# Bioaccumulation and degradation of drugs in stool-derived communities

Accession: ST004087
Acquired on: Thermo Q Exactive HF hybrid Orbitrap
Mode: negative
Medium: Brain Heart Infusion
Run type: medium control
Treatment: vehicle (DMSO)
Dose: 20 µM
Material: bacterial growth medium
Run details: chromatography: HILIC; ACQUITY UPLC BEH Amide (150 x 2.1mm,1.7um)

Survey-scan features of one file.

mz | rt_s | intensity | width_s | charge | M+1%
264.088 | 129 | 3.1e5 | 3 | - | -
344.146 | 130 | 8.1e5 | 2 | 1 | 16
61.987 | 130 | 6.1e5 | 2 | - | -
302.151 | 130 | 5.4e5 | 2 | - | -
424.184 | 130 | 4.4e5 | 2 | - | -
333.029 | 130 | 3.6e5 | 2 | - | -
477.272 | 130 | 3.1e5 | 2 | - | -
153.066 | 130 | 2.9e5 | 2 | - | -
215.140 | 130 | 2.0e5 | 2 | - | -
536.263 | 130 | 1.9e5 | 3 | - | -
309.121 | 130 | 1.8e5 | 2 | - | -
367.163 | 130 | 1.7e5 | 2 | - | -
331.081 | 130 | 1.7e5 | 2 | - | -
280.083 | 130 | 1.6e5 | 2 | - | -
379.035 | 130 | 1.3e5 | 2 | - | -
183.092 | 130 | 1.3e5 | 2 | - | -
222.044 | 130 | 1.2e5 | 2 | - | -
437.277 | 130 | 1.0e6 | 5 | 1 | 26
296.100 | 130 | 7.7e5 | 2 | 1 | 17
428.202 | 130 | 3.8e5 | 2 | - | -
214.072 | 130 | 3.3e5 | 4 | - | -
552.268 | 130 | 2.5e5 | 2 | - | -
579.352 | 130 | 2.3e5 | 2 | - | -
505.195 | 130 | 2.2e5 | 3 | 1 | 28
522.330 | 130 | 2.1e5 | 3 | - | -
233.093 | 130 | 2.1e5 | 4 | - | -
439.209 | 130 | 1.9e5 | 3 | - | -
535.278 | 130 | 1.6e5 | 2 | - | -
655.384 | 130 | 1.6e5 | 2 | - | -
399.262 | 130 | 1.5e5 | 4 | - | -
470.214 | 130 | 1.4e5 | 2 | - | -
197.056 | 130 | 1.3e5 | 5 | - | -
360.195 | 131 | 5.7e5 | 3 | 1 | 19
246.098 | 131 | 3.1e5 | 2 | - | -
603.266 | 131 | 2.8e5 | 2 | - | -
397.246 | 131 | 2.2e5 | 6 | 1 | 21
383.194 | 131 | 2.0e5 | 4 | - | -
431.230 | 131 | 1.7e5 | 3 | - | -
377.204 | 131 | 1.4e5 | 2 | - | -
443.288 | 131 | 1.3e5 | 5 | - | -
219.089 | 131 | 2.7e5 | 3 | - | -
396.172 | 131 | 1.9e5 | 3 | - | -
151.061 | 131 | 5.2e5 | 3 | - | -
197.066 | 131 | 3.5e5 | 3 | - | -
205.073 | 131 | 2.3e5 | 2 | - | -
221.842 | 131 | 2.1e5 | 4 | - | -
546.243 | 131 | 2.0e5 | 2 | - | -
89.024 | 132 | 1.2e6 | 3 | - | -
209.833 | 132 | 5.0e5 | 2 | - | -
256.822 | 132 | 4.0e5 | 2 | - | -
258.819 | 132 | 3.7e5 | 2 | - | -
219.845 | 132 | 3.6e5 | 2 | - | -
197.859 | 132 | 3.3e5 | 3 | - | -
253.827 | 132 | 3.1e5 | 3 | - | -
151.039 | 132 | 2.2e5 | 2 | - | -
217.865 | 132 | 2.0e5 | 2 | - | -
353.147 | 132 | 2.0e5 | 2 | - | -
257.151 | 132 | 2.0e5 | 2 | - | -
262.072 | 132 | 1.8e5 | 2 | - | -
376.152 | 132 | 1.1e6 | 2 | 1 | 17
188.015 | 132 | 1.1e6 | 2 | - | -
180.066 | 132 | 9.8e5 | 3 | - | -
227.049 | 132 | 6.9e5 | 4 | - | -
545.283 | 132 | 6.9e5 | 2 | 1 | 29
486.203 | 132 | 3.2e5 | 2 | - | -
133.015 | 132 | 3.0e5 | 2 | - | -
473.254 | 132 | 2.9e5 | 2 | - | -
302.162 | 132 | 2.8e5 | 2 | - | -
348.193 | 132 | 2.5e5 | 2 | - | -
134.864 | 132 | 2.4e5 | 6 | - | -
221.903 | 132 | 2.4e5 | 3 | - | -
295.052 | 132 | 2.1e5 | 2 | - | -
250.039 | 132 | 1.9e5 | 2 | - | -
419.171 | 132 | 1.7e5 | 3 | - | -
315.156 | 132 | 1.5e5 | 9 | - | -
411.262 | 132 | 1.4e5 | 3 | - | -
402.118 | 133 | 1.3e6 | 2 | - | -
356.129 | 133 | 1.2e6 | 3 | 1 | 24
350.185 | 133 | 1.1e6 | 4 | 1 | 14
302.151 | 133 | 1.1e6 | 2 | 1 | 21
177.040 | 133 | 9.5e5 | 3 | - | -
463.197 | 133 | 9.4e5 | 2 | - | -
256.119 | 133 | 8.7e5 | 2 | 1 | 18
592.292 | 133 | 8.2e5 | 2 | - | -
259.049 | 133 | 7.3e5 | 2 | - | -
197.012 | 133 | 7.0e5 | 5 | - | -
160.849 | 133 | 6.9e5 | 2 | - | -
266.091 | 133 | 6.9e5 | 2 | - | -
160.833 | 133 | 6.7e5 | 3 | - | -
92.927 | 133 | 6.7e5 | 5 | - | -
230.115 | 133 | 6.7e5 | 3 | - | -
380.196 | 133 | 6.5e5 | 2 | - | -
338.128 | 133 | 6.2e5 | 2 | - | -
166.017 | 133 | 5.8e5 | 2 | - | -
338.139 | 133 | 5.6e5 | 2 | - | -
360.133 | 133 | 5.5e5 | 2 | - | -
94.924 | 133 | 5.0e5 | 5 | - | -
164.831 | 133 | 4.9e5 | 4 | - | -
125.872 | 133 | 4.7e5 | 3 | - | -
407.113 | 133 | 4.7e5 | 2 | - | -
374.116 | 133 | 4.6e5 | 2 | - | -
344.219 | 133 | 4.4e5 | 4 | - | -
602.332 | 133 | 4.3e5 | 2 | - | -
196.811 | 133 | 3.9e5 | 3 | - | -
160.830 | 133 | 3.8e5 | 3 | - | -
98.798 | 133 | 3.8e5 | 2 | - | -
324.157 | 133 | 3.7e5 | 7 | - | -
228.088 | 133 | 3.7e5 | 5 | - | -
230.067 | 133 | 3.6e5 | 3 | - | -
426.236 | 133 | 3.5e5 | 2 | - | -
234.044 | 133 | 3.2e5 | 3 | - | -
162.828 | 133 | 3.2e5 | 4 | - | -
174.839 | 133 | 3.1e5 | 4 | - | -
168.832 | 133 | 3.0e5 | 4 | - | -
201.088 | 133 | 2.8e5 | 5 | - | -
412.173 | 133 | 2.8e5 | 4 | - | -
469.230 | 133 | 2.7e5 | 3 | - | -
333.131 | 133 | 2.6e5 | 3 | - | -
301.070 | 133 | 2.5e5 | 2 | - | -
465.194 | 133 | 2.5e5 | 2 | - | -
157.862 | 133 | 2.3e5 | 4 | - | -
302.066 | 133 | 2.3e5 | 3 | - | -
180.899 | 133 | 2.2e5 | 3 | - | -
413.204 | 133 | 2.2e5 | 7 | - | -
451.140 | 133 | 2.1e5 | 2 | - | -
308.102 | 133 | 2.1e5 | 1 | - | -
320.125 | 133 | 2.1e5 | 3 | - | -
192.033 | 133 | 2.1e5 | 2 | - | -
382.193 | 133 | 2.0e5 | 2 | - | -
435.238 | 133 | 1.9e5 | 3 | - | -
111.008 | 133 | 1.9e5 | 3 | - | -
161.417 | 133 | 1.8e5 | 5 | - | -
386.194 | 133 | 1.5e5 | 3 | - | -
162.256 | 133 | 1.5e5 | 4 | - | -
132.029 | 133 | 1.5e5 | 6 | - | -
261.893 | 133 | 1.3e5 | 2 | - | -
136.909 | 133 | 1.3e5 | 2 | - | -
162.802 | 133 | 1.4e6 | 5 | - | -
392.105 | 133 | 1.0e6 | 2 | 1 | 22
427.220 | 133 | 8.3e5 | 2 | 1 | 32
687.421 | 133 | 7.8e5 | 3 | 1 | 38
159.845 | 133 | 7.7e5 | 4 | - | -
127.025 | 133 | 5.8e5 | 2 | - | -
183.015 | 133 | 5.0e5 | 3 | - | -
482.299 | 133 | 4.5e5 | 2 | - | -
272.125 | 133 | 4.1e5 | 2 | - | -
164.799 | 133 | 4.1e5 | 5 | - | -
230.153 | 133 | 3.8e5 | 3 | - | -
185.165 | 133 | 3.7e5 | 3 | - | -
116.017 | 133 | 3.2e5 | 2 | - | -
172.842 | 133 | 2.9e5 | 5 | - | -
227.033 | 133 | 2.9e5 | 3 | - | -
134.943 | 133 | 2.5e5 | 2 | - | -
200.805 | 133 | 2.4e5 | 3 | - | -
289.141 | 133 | 2.3e5 | 5 | - | -
219.008 | 133 | 2.2e5 | 2 | - | -
174.040 | 133 | 2.2e5 | 5 | - | -
285.146 | 133 | 2.2e5 | 2 | - | -
360.178 | 133 | 2.0e5 | 5 | - | -
66.283 | 133 | 2.0e5 | 3 | - | -
83.529 | 133 | 2.0e5 | 3 | - | -
293.091 | 133 | 1.9e5 | 5 | - | -
301.141 | 133 | 1.8e5 | 3 | - | -
393.214 | 133 | 1.8e5 | 3 | - | -
83.530 | 133 | 1.8e5 | 3 | - | -
254.151 | 133 | 1.7e5 | 2 | - | -
153.868 | 134 | 1.1e6 | 4 | - | -
453.195 | 134 | 7.8e5 | 3 | - | -
155.865 | 134 | 7.7e5 | 4 | - | -
417.218 | 134 | 7.6e5 | 3 | - | -
264.099 | 134 | 3.1e5 | 3 | - | -
285.076 | 134 | 2.5e5 | 4 | - | -
455.191 | 134 | 2.5e5 | 2 | - | -
269.037 | 134 | 2.2e5 | 4 | - | -
270.146 | 134 | 1.7e5 | 3 | - | -
78.958 | 134 | 1.6e5 | 3 | - | -
154.868 | 134 | 1.5e5 | 5 | - | -
290.139 | 134 | 6.1e5 | 2 | - | -
326.115 | 134 | 4.1e5 | 2 | - | -
174.946 | 134 | 3.8e5 | 3 | - | -
372.144 | 134 | 3.6e5 | 2 | - | -
651.326 | 134 | 3.6e5 | 3 | - | -
261.055 | 134 | 2.3e5 | 5 | - | -
185.031 | 134 | 2.1e5 | 5 | - | -
374.141 | 134 | 1.8e5 | 2 | - | -
135.894 | 134 | 1.7e5 | 2 | - | -
100.933 | 134 | 1.4e5 | 2 | - | -
197.973 | 134 | 1.3e5 | 3 | - | -
72.942 | 134 | 5.1e5 | 3 | - | -
332.126 | 134 | 4.7e5 | 3 | - | -
327.135 | 134 | 4.4e5 | 3 | - | -
142.972 | 134 | 4.3e5 | 3 | - | -
140.975 | 134 | 3.5e5 | 3 | - | -
136.891 | 134 | 3.1e5 | 3 | - | -
89.969 | 134 | 1.5e5 | 2 | - | -
134.894 | 135 | 1.2e6 | 4 | - | -
82.971 | 135 | 1.1e6 | 3 | - | -
329.127 | 135 | 1.1e6 | 2 | 1 | 20
368.102 | 135 | 5.3e5 | 2 | - | -
70.945 | 135 | 4.9e5 | 4 | - | -
87.972 | 135 | 2.7e5 | 3 | - | -
193.979 | 135 | 2.2e5 | 3 | - | -
210.931 | 135 | 6.4e5 | 4 | - | -
215.082 | 135 | 4.3e5 | 2 | - | -
154.849 | 135 | 1.8e5 | 2 | - | -
117.019 | 136 | 1.3e6 | 6 | - | -
200.067 | 136 | 1.0e6 | 2 | - | -
165.836 | 136 | 9.5e5 | 2 | - | -
370.154 | 136 | 8.1e5 | 2 | - | -
328.094 | 136 | 7.8e5 | 2 | - | -
221.024 | 136 | 7.5e5 | 2 | - | -
164.874 | 136 | 7.4e5 | 1 | - | -
488.262 | 136 | 6.2e5 | 2 | - | -
132.946 | 136 | 6.1e5 | 4 | - | -
334.178 | 136 | 5.5e5 | 2 | - | -
231.098 | 136 | 5.5e5 | 4 | - | -
170.056 | 136 | 5.1e5 | 2 | - | -
373.177 | 136 | 4.8e5 | 2 | - | -
228.037 | 136 | 4.7e5 | 2 | - | -
429.182 | 136 | 4.4e5 | 4 | - | -
423.181 | 136 | 4.1e5 | 2 | - | -
132.867 | 136 | 4.1e5 | 6 | - | -
239.044 | 136 | 3.2e5 | 5 | - | -
183.082 | 136 | 2.9e5 | 5 | - | -
330.167 | 136 | 2.8e5 | 2 | - | -
290.104 | 136 | 2.6e5 | 2 | - | -
212.056 | 136 | 2.5e5 | 4 | - | -
247.040 | 136 | 1.8e5 | 2 | - | -
370.099 | 136 | 1.7e5 | 2 | - | -
451.178 | 136 | 1.7e5 | 4 | - | -
223.109 | 136 | 1.4e5 | 3 | - | -
145.050 | 136 | 1.2e5 | 5 | - | -
353.112 | 136 | 1.2e5 | 5 | - | -
136.862 | 136 | 1.2e5 | 2 | - | -
205.839 | 136 | 1.4e6 | 1 | - | -
207.836 | 136 | 1.4e6 | 1 | - | -
182.031 | 136 | 1.3e6 | 3 | - | -
252.057 | 136 | 1.3e6 | 1 | - | -
245.114 | 136 | 1.2e6 | 2 | - | -
369.178 | 136 | 9.8e5 | 2 | - | -
300.157 | 136 | 8.6e5 | 2 | - | -
527.192 | 136 | 7.5e5 | 1 | 1 | 24
362.186 | 136 | 6.0e5 | 2 | - | -
247.049 | 136 | 5.5e5 | 2 | - | -
217.030 | 136 | 5.2e5 | 5 | - | -
483.246 | 136 | 4.9e5 | 2 | - | -
158.082 | 136 | 4.4e5 | 17 | - | -
462.247 | 136 | 4.3e5 | 2 | - | -
407.152 | 136 | 4.2e5 | 2 | - | -
316.151 | 136 | 3.9e5 | 5 | - | -
442.231 | 136 | 3.9e5 | 2 | - | -
152.002 | 136 | 3.6e5 | 2 | - | -
257.114 | 136 | 3.4e5 | 2 | - | -
320.102 | 136 | 3.1e5 | 2 | - | -
261.813 | 136 | 2.7e5 | 1 | - | -
449.181 | 136 | 2.7e5 | 3 | - | -
322.118 | 136 | 2.6e5 | 2 | - | -
425.193 | 136 | 2.6e5 | 5 | - | -
146.045 | 136 | 2.5e5 | 3 | - | -
252.112 | 136 | 2.4e5 | 2 | - | -
364.184 | 136 | 2.4e5 | 5 | - | -
112.040 | 136 | 2.4e5 | 3 | - | -
217.083 | 136 | 2.3e5 | 2 | - | -
415.202 | 136 | 2.3e5 | 4 | - | -
309.109 | 136 | 2.3e5 | 2 | - | -
245.078 | 136 | 2.0e5 | 5 | - | -
443.288 | 136 | 2.0e5 | 3 | - | -
386.157 | 136 | 1.8e5 | 2 | - | -
479.265 | 136 | 1.8e5 | 2 | - | -
184.007 | 136 | 1.6e5 | 4 | - | -
213.088 | 136 | 1.4e5 | 6 | - | -
193.090 | 136 | 1.4e5 | 2 | - | -
114.055 | 136 | 1.4e5 | 3 | - | -
231.932 | 136 | 6.4e5 | 1 | - | -
215.067 | 136 | 4.9e5 | 2 | - | -
146.938 | 136 | 4.2e5 | 3 | - | -
495.206 | 136 | 3.9e5 | 4 | - | -
457.163 | 136 | 3.7e5 | 2 | - | -
352.128 | 136 | 2.8e5 | 2 | - | -
88.003 | 136 | 1.9e5 | 6 | - | -
144.991 | 136 | 1.2e5 | 5 | - | -
314.209 | 137 | 1.1e6 | 2 | - | -
350.948 | 137 | 5.4e5 | 2 | - | -
466.231 | 137 | 5.0e5 | 2 | - | -
239.059 | 137 | 4.7e5 | 1 | - | -
95.809 | 137 | 2.6e5 | 2 | - | -
332.165 | 137 | 2.6e5 | 2 | - | -
445.129 | 137 | 1.1e6 | 1 | - | -
238.004 | 137 | 1.1e6 | 2 | - | -
279.013 | 137 | 8.9e5 | 2 | - | -
208.114 | 137 | 4.8e5 | 1 | - | -
240.001 | 137 | 4.2e5 | 2 | - | -
208.092 | 137 | 4.2e5 | 2 | - | -
116.050 | 137 | 4.1e5 | 2 | - | -
95.807 | 137 | 2.9e5 | 2 | - | -
94.994 | 137 | 1.6e5 | 1 | - | -
398.249 | 137 | 1.4e5 | 4 | - | -
313.117 | 137 | 1.2e5 | 2 | - | -
406.118 | 138 | 1.2e6 | 2 | - | -
467.192 | 138 | 1.1e6 | 2 | 1 | 17
184.072 | 138 | 6.7e5 | 4 | 1 | 9
241.038 | 138 | 5.6e5 | 2 | - | -
490.079 | 138 | 4.6e5 | 2 | - | -
551.320 | 138 | 4.6e5 | 5 | 1 | 36
360.977 | 138 | 4.5e5 | 2 | - | -
210.077 | 138 | 4.0e5 | 2 | - | -
166.075 | 138 | 3.6e5 | 2 | - | -
310.002 | 138 | 3.6e5 | 2 | - | -
236.104 | 138 | 3.0e5 | 2 | - | -
62.008 | 138 | 1.9e5 | 2 | - | -
72.008 | 138 | 1.7e5 | 2 | - | -
164.664 | 138 | 1.3e5 | 2 | - | -
417.226 | 138 | 1.3e6 | 2 | - | -
120.927 | 138 | 5.6e5 | 3 | - | -
242.078 | 138 | 4.6e5 | 2 | - | -
454.967 | 138 | 4.3e5 | 2 | - | -
342.178 | 138 | 3.1e5 | 2 | - | -
238.131 | 138 | 3.0e5 | 2 | - | -
196.072 | 138 | 2.4e5 | 4 | - | -
543.190 | 138 | 2.2e5 | 2 | - | -
325.000 | 138 | 2.0e5 | 2 | - | -
551.154 | 138 | 2.0e5 | 2 | - | -
62.009 | 138 | 1.8e5 | 2 | - | -
397.246 | 138 | 6.3e5 | 4 | - | -
499.918 | 138 | 6.3e5 | 2 | - | -
288.084 | 138 | 3.5e5 | 2 | - | -
303.168 | 138 | 3.4e5 | 2 | - | -
337.152 | 138 | 3.3e5 | 2 | - | -
257.162 | 138 | 3.2e5 | 2 | - | -
333.122 | 138 | 3.1e5 | 2 | - | -
410.170 | 138 | 3.0e5 | 3 | - | -
583.879 | 138 | 2.7e5 | 2 | - | -
667.841 | 138 | 2.2e5 | 2 | - | -
211.062 | 138 | 2.2e5 | 2 | - | -
585.877 | 138 | 1.9e5 | 3 | - | -
288.851 | 138 | 1.8e5 | 4 | - | -
501.916 | 138 | 1.7e5 | 2 | - | -
384.155 | 138 | 1.4e5 | 4 | - | -
257.068 | 138 | 1.2e5 | 3 | - | -
409.184 | 139 | 5.3e5 | 3 | 1 | 21
431.230 | 139 | 5.0e5 | 3 | 1 | 21
454.776 | 139 | 2.0e5 | 3 | - | -
300.135 | 139 | 1.8e5 | 3 | - | -
372.813 | 139 | 1.7e5 | 3 | - | -
245.093 | 139 | 1.6e5 | 2 | - | -
464.805 | 139 | 1.3e6 | 3 | 1 | 8
363.179 | 139 | 9.7e5 | 3 | - | -
291.099 | 139 | 9.5e5 | 3 | 1 | 17
247.112 | 139 | 6.5e5 | 3 | - | -
381.972 | 139 | 5.6e5 | 2 | - | -
632.729 | 139 | 5.2e5 | 2 | - | -
425.204 | 139 | 4.7e5 | 3 | - | -
298.010 | 139 | 4.5e5 | 2 | - | -
550.765 | 139 | 4.0e5 | 3 | - | -
465.933 | 139 | 3.4e5 | 2 | - | -
214.919 | 139 | 2.9e5 | 3 | - | -
370.815 | 139 | 2.7e5 | 4 | - | -
153.032 | 139 | 2.1e5 | 2 | - | -
633.856 | 139 | 2.1e5 | 2 | - | -
716.690 | 139 | 2.0e5 | 3 | - | -
538.738 | 139 | 1.9e5 | 3 | - | -
718.688 | 139 | 1.8e5 | 2 | - | -
439.220 | 139 | 1.7e5 | 3 | - | -
622.700 | 139 | 1.5e5 | 3 | - | -
279.084 | 139 | 1.5e5 | 2 | - | -
375.060 | 139 | 1.4e5 | 2 | - | -
456.774 | 139 | 1.3e5 | 3 | - | -
551.893 | 139 | 1.3e5 | 2 | - | -
548.767 | 140 | 1.0e6 | 2 | - | -
299.138 | 140 | 6.6e5 | 3 | - | -
170.057 | 140 | 3.2e5 | 3 | - | -
549.895 | 140 | 2.8e5 | 2 | - | -
634.727 | 140 | 2.7e5 | 3 | - | -
176.092 | 140 | 2.3e5 | 3 | - | -
131.084 | 140 | 1.6e5 | 3 | - | -
717.818 | 140 | 1.2e5 | 2 | - | -
540.736 | 140 | 1.2e5 | 3 | - | -
197.066 | 140 | 7.6e5 | 4 | - | -
243.062 | 140 | 5.7e5 | 3 | - | -
200.067 | 140 | 4.5e5 | 2 | - | -
429.218 | 140 | 3.7e5 | 3 | 1 | 16
224.115 | 140 | 2.9e5 | 2 | - | -
196.947 | 140 | 2.1e5 | 4 | - | -
468.148 | 140 | 2.1e5 | 3 | - | -
233.104 | 140 | 1.7e5 | 5 | - | -
211.082 | 140 | 1.6e5 | 4 | - | -
377.112 | 140 | 1.3e5 | 3 | - | -
243.171 | 140 | 1.3e5 | 5 | - | -
318.157 | 141 | 9.8e5 | 2 | - | -
332.165 | 141 | 3.6e5 | 4 | 1 | 23
364.163 | 141 | 3.0e5 | 2 | - | -
141.066 | 141 | 1.2e5 | 2 | - | -
294.154 | 141 | 1.2e5 | 3 | - | -
311.102 | 141 | 7.8e5 | 3 | 1 | 16
333.178 | 141 | 4.8e5 | 2 | - | -
287.173 | 141 | 3.7e5 | 2 | - | -
395.063 | 141 | 1.6e5 | 3 | - | -
310.151 | 142 | 1.0e6 | 3 | 1 | 17
237.099 | 142 | 2.6e5 | 2 | - | -
344.135 | 142 | 1.7e5 | 1 | - | -
